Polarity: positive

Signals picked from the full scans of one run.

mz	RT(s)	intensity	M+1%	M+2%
447.902	635	6.7e3	-	-
425.214	635	6.5e3	26	-
177.113	635	5.3e3	-	-
191.127	635	4.9e3	-	-
165.113	635	3.9e4	-	-
261.130	635	3.7e4	-	-
148.086	635	1.4e4	-	-
576.410	635	1.1e4	-	-
532.383	635	8.8e3	27	-
189.112	635	8.0e3	-	-
610.184	635	6.3e3	-	-
162.102	635	5.8e3	-	-
207.123	635	5.3e3	-	-
305.155	636	3.7e4	-	-
872.541	636	3.5e4	-	-
822.527	636	3.2e4	34	-
524.275	636	1.4e4	-	-
163.096	636	1.1e4	-	-
309.087	636	9.6e3	-	-
723.493	636	3.0e4	-	-
860.612	636	3.0e4	39	-
816.580	636	2.9e4	35	-
783.070	636	1.9e4	-	-
858.584	636	1.9e4	-	-
437.233	636	1.8e4	-	-
810.888	636	1.5e4	-	-
854.557	636	9.0e3	-	-
866.512	636	6.8e3	-	-
413.787	636	3.8e4	41	-
818.593	636	3.8e4	29	-
198.940	636	3.6e4	-	-
232.927	636	3.6e4	-	-
474.833	636	3.5e4	-	-
814.636	636	3.3e4	-	-
776.555	636	3.2e4	34	-
790.558	636	3.0e4	68	-
321.210	636	3.0e4	-	-
786.885	636	2.8e4	-	-
502.294	636	2.6e4	25	-
770.607	636	2.6e4	34	-
494.808	636	2.2e4	-	-
742.529	636	2.1e4	-	-
728.522	636	2.0e4	-	-
767.549	636	1.9e4	-	-
753.541	636	1.8e4	-	-
764.546	636	1.6e4	-	-
257.939	636	1.6e4	-	-
795.624	636	1.5e4	-	-
362.884	636	1.5e4	-	-
792.056	636	1.4e4	-	-
328.898	636	1.4e4	-	-
404.789	636	1.4e4	-	-
730.523	636	1.4e4	-	-
749.522	636	1.3e4	-	-
544.337	636	1.1e4	-	-
490.814	636	1.1e4	-	-
461.802	636	1.0e4	-	-
223.990	636	9.6e3	-	-
762.037	636	8.7e3	-	-
199.949	636	8.6e3	-	-
387.774	636	8.5e3	-	-
794.074	636	8.3e3	-	-
380.264	636	8.1e3	-	-
346.256	636	7.5e3	-	-
383.789	636	6.9e3	-	-
859.612	636	6.9e3	-	-
418.293	636	6.4e3	-	-
417.294	636	6.2e3	-	-
492.346	636	5.5e3	-	-
819.085	636	5.0e3	-	-
391.780	636	3.8e4	65	-
717.585	636	3.8e4	-	-
410.763	636	3.5e4	51	-
381.741	636	3.4e4	42	-
395.758	636	2.9e4	44	-
319.196	636	2.9e4	-	-
425.786	636	2.8e4	-	-
362.238	636	2.6e4	-	-
392.779	636	2.5e4	-	-
689.557	636	2.5e4	48	-
343.193	636	2.3e4	-	-
364.260	636	2.0e4	-	-
548.407	636	2.0e4	-	-
361.271	636	1.9e4	-	-
822.636	636	1.8e4	50	-
385.753	636	1.6e4	36	-
242.913	636	1.5e4	-	-
336.220	636	1.5e4	-	-
403.762	636	1.5e4	-	-
489.227	636	1.5e4	-	-
378.270	636	1.5e4	-	-
477.759	636	1.4e4	-	-
463.746	636	1.4e4	-	-
522.395	636	1.3e4	-	-
331.844	636	1.3e4	-	-
406.789	636	1.2e4	-	-
339.220	636	1.2e4	-	-
497.196	636	1.1e4	-	-
738.526	636	1.1e4	-	-
408.771	636	1.1e4	48	-
416.778	636	1.1e4	-	-
529.726	636	1.0e4	-	-
451.746	636	1.0e4	-	-
700.530	636	1.0e4	-	-
218.911	636	1.0e4	-	-
385.280	636	9.1e3	-	-
456.757	636	9.1e3	-	-
240.965	636	8.9e3	-	-
599.501	636	8.8e3	-	-
423.770	636	8.7e3	-	-
776.055	636	8.4e3	-	-
716.515	636	7.4e3	-	-
775.037	636	7.4e3	-	-
343.786	636	7.2e3	-	-
327.209	636	6.8e3	-	-
830.697	636	6.0e3	-	-
384.286	636	5.8e3	-	-
473.734	636	5.6e3	-	-
868.530	636	4.9e3	-	-
429.852	636	4.4e3	-	-
651.534	636	4.3e3	-	-
627.536	637	2.9e4	43	24
247.891	637	2.8e4	-	-
603.534	637	2.3e4	30	-
100.955	637	2.1e4	-	-
394.750	637	2.0e4	48	-
407.756	637	1.7e4	-	-
707.539	637	1.6e4	-	-
731.605	637	1.5e4	-	-
815.693	637	1.5e4	-	-
143.981	637	1.4e4	-	-
405.790	637	1.3e4	-	-
575.504	637	1.1e4	-	-
601.517	637	1.0e4	-	-
625.516	637	8.4e3	-	-
379.253	637	8.0e3	-	-
611.537	637	6.9e3	-	-
294.834	637	6.8e3	-	-
433.276	637	6.2e3	-	-
564.401	637	5.9e3	-	-
523.206	637	4.8e3	-	-
293.681	637	4.3e3	-	-
577.518	637	1.9e4	44	-
407.761	637	1.7e4	-	-
299.889	637	1.2e4	-	-
347.817	637	1.0e4	-	-
605.555	637	9.5e3	53	-
472.734	637	9.2e3	-	-
925.502	637	4.9e3	-	-
165.986	637	3.3e4	-	-
163.989	637	2.2e4	-	-
167.985	637	9.6e3	-	-
127.967	637	6.4e3	-	-
173.928	637	5.5e3	-	-
369.350	638	1.8e4	31	-
943.404	638	1.6e4	-	-
124.956	638	1.6e4	-	-
126.969	638	1.2e4	-	-
303.883	638	7.6e3	-	-
108.960	638	6.1e3	-	-
946.408	638	5.9e3	-	-
184.985	638	4.8e3	-	-
225.911	638	2.7e4	-	-
241.884	638	2.6e4	-	-
90.506	638	2.6e4	-	-
174.954	638	2.5e4	-	-
133.927	638	1.3e4	-	-
91.504	638	1.0e4	-	-
197.914	638	9.9e3	-	-
99.512	638	8.8e3	-	-
156.985	638	8.1e3	-	-
254.915	638	6.6e3	-	-
245.914	638	5.2e3	-	-
213.886	638	5.2e3	-	-
189.113	638	4.5e3	-	-
131.929	638	2.7e4	-	-
247.167	638	2.0e4	17	-
115.962	638	1.7e4	-	-
186.955	638	1.0e4	-	-
237.862	638	7.0e3	-	-
266.935	638	6.1e3	-	-
201.974	638	5.5e3	-	-
259.892	638	5.3e3	-	-
89.507	639	3.8e4	-	-
81.520	639	3.0e4	-	-
184.002	639	1.8e4	-	-
111.983	639	1.7e4	-	-
125.082	639	1.2e4	-	-
148.086	639	6.8e3	-	-
117.957	639	5.6e3	-	-
101.950	639	4.9e3	-	-
136.462	639	4.8e3	-	-
69.993	639	4.4e3	-	-
258.887	639	1.2e4	-	-
165.113	639	9.4e3	-	-
156.041	639	7.9e3	-	-
98.512	639	7.1e3	-	-
149.081	639	6.5e3	-	-
117.959	639	5.9e3	-	-
68.993	639	1.1e4	-	-
